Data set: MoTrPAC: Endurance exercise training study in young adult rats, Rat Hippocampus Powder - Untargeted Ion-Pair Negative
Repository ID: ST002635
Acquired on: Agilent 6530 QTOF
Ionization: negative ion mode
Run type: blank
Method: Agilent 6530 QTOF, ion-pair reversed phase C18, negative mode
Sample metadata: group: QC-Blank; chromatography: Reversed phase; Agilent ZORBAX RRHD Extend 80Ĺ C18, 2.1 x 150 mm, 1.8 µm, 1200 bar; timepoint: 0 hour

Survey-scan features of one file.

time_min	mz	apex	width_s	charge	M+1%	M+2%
14.21	1101.012	1.6e3	27	1	106	-
14.21	1001.008	1.5e3	5	-	-	-
14.21	960.039	1.2e3	5	-	-	-
14.21	1124.162	1.2e3	9	-	-	-
14.21	911.000	1.1e3	12	-	-	-
14.21	940.020	1.1e3	23	-	-	-
14.21	854.028	1.1e3	10	-	-	-
14.21	977.013	1.1e3	9	-	-	-
14.21	593.000	8.7e2	7	-	-	-
14.21	894.046	7.7e2	8	-	-	-
14.21	392.964	6.5e2	9	-	-	-
14.23	1162.076	1.5e3	15	-	-	-
14.23	1049.048	1.4e3	10	1	82	-
14.24	1117.016	1.9e3	7	-	-	-
14.24	1116.029	1.9e3	9	-	-	-
14.24	1072.018	1.8e3	19	-	-	-
14.24	1039.001	1.8e3	22	-	-	-
14.24	1016.029	1.7e3	7	-	-	-
14.24	1178.036	1.7e3	5	-	-	-
14.24	1017.013	1.6e3	9	-	-	-
14.24	415.342	1.6e3	9	-	-	-
14.24	1069.010	1.5e3	20	-	-	-
14.24	998.014	1.5e3	24	-	-	-
14.24	995.009	1.5e3	6	-	-	-
14.24	1007.010	1.5e3	17	-	-	-
14.24	975.004	1.4e3	25	-	-	-
14.24	979.006	1.2e3	6	-	-	-
14.24	959.001	1.2e3	10	1	97	-
14.24	469.273	1.1e3	11	-	-	-
14.24	910.021	1.0e3	8	-	-	-
14.24	141.012	1.0e3	16	-	-	-
14.24	903.001	9.1e2	12	-	-	-
14.24	1066.904	8.7e2	6	-	-	-
14.24	901.001	8.5e2	7	-	-	-
14.24	543.303	6.2e2	7	-	-	-
14.26	1119.008	2.0e3	17	-	-	-
14.26	1187.020	2.0e3	24	-	-	-
14.26	1169.014	1.9e3	9	-	-	-
14.26	1104.023	1.9e3	32	-	-	-
14.26	1081.016	1.8e3	9	-	-	-
14.26	1121.012	1.8e3	14	1	107	-
14.26	1046.026	1.8e3	11	-	-	-
14.26	1059.010	1.8e3	10	-	-	-
14.26	1133.015	1.7e3	14	1	82	108
14.26	1095.009	1.7e3	10	-	-	-
14.26	1087.005	1.6e3	7	-	-	-
14.26	1025.003	1.6e3	13	-	-	-
14.26	1023.009	1.4e3	22	-	-	-
14.26	825.996	1.3e3	6	-	-	-
14.26	964.019	1.2e3	5	-	-	-
14.26	949.007	1.2e3	12	-	-	-
14.26	896.956	1.2e3	12	-	-	-
14.26	962.998	1.1e3	19	-	-	-
14.26	934.998	1.1e3	10	-	-	-
14.26	946.023	1.0e3	8	-	-	-
14.26	937.001	9.6e2	6	-	-	-
14.26	940.997	9.2e2	6	-	-	-
14.26	925.002	8.8e2	29	-	-	-
14.26	883.002	8.2e2	10	-	-	-
14.26	917.008	8.1e2	25	-	-	-
14.28	1155.013	2.0e3	19	-	-	-
14.28	1100.028	1.8e3	7	-	-	-
14.28	585.333	1.7e3	19	-	-	-
14.28	1090.029	1.7e3	7	-	-	-
14.28	1097.015	1.7e3	10	1	98	-
14.28	1076.026	1.7e3	8	-	-	-
14.28	1071.010	1.6e3	13	-	-	-
14.28	1044.017	1.6e3	9	-	-	-
14.28	1073.004	1.6e3	19	-	-	-
14.28	990.024	1.4e3	7	-	-	-
14.28	1029.012	1.3e3	16	1	100	-
14.28	972.017	1.2e3	6	-	-	-
14.28	957.014	1.2e3	10	-	-	-
14.28	582.359	1.1e3	10	-	-	-
14.28	943.002	1.0e3	15	-	-	-
14.28	923.006	9.2e2	11	-	-	-
14.29	1149.013	2.0e3	23	-	-	-
14.29	1085.012	1.9e3	18	-	-	-
14.29	1163.015	1.9e3	17	-	-	-
14.29	1066.029	1.8e3	9	-	-	-
14.29	1177.019	1.7e3	10	-	-	-
14.29	1041.009	1.7e3	25	-	-	-
14.29	1074.029	1.7e3	33	-	-	-
14.29	1145.011	1.7e3	8	-	-	-
14.29	1083.007	1.7e3	18	-	-	-
14.29	1055.006	1.7e3	19	-	-	-
14.29	434.275	1.5e3	14	-	-	-
14.29	1009.001	1.3e3	9	-	-	-
14.29	996.996	1.3e3	20	-	-	-
14.29	834.018	1.1e3	19	-	-	-
14.29	926.999	8.5e2	8	-	-	-
14.29	880.023	7.9e2	5	-	-	-
14.29	630.495	7.5e2	8	-	-	-
14.31	1126.027	2.0e3	10	1	79	-
14.31	1189.019	2.0e3	27	-	-	-
14.31	1194.027	2.0e3	15	1	106	-
14.31	1092.026	1.9e3	31	-	-	-
14.31	1166.027	1.8e3	12	-	-	-
14.31	1068.028	1.7e3	5	-	-	-
14.31	974.010	1.6e3	31	-	-	-
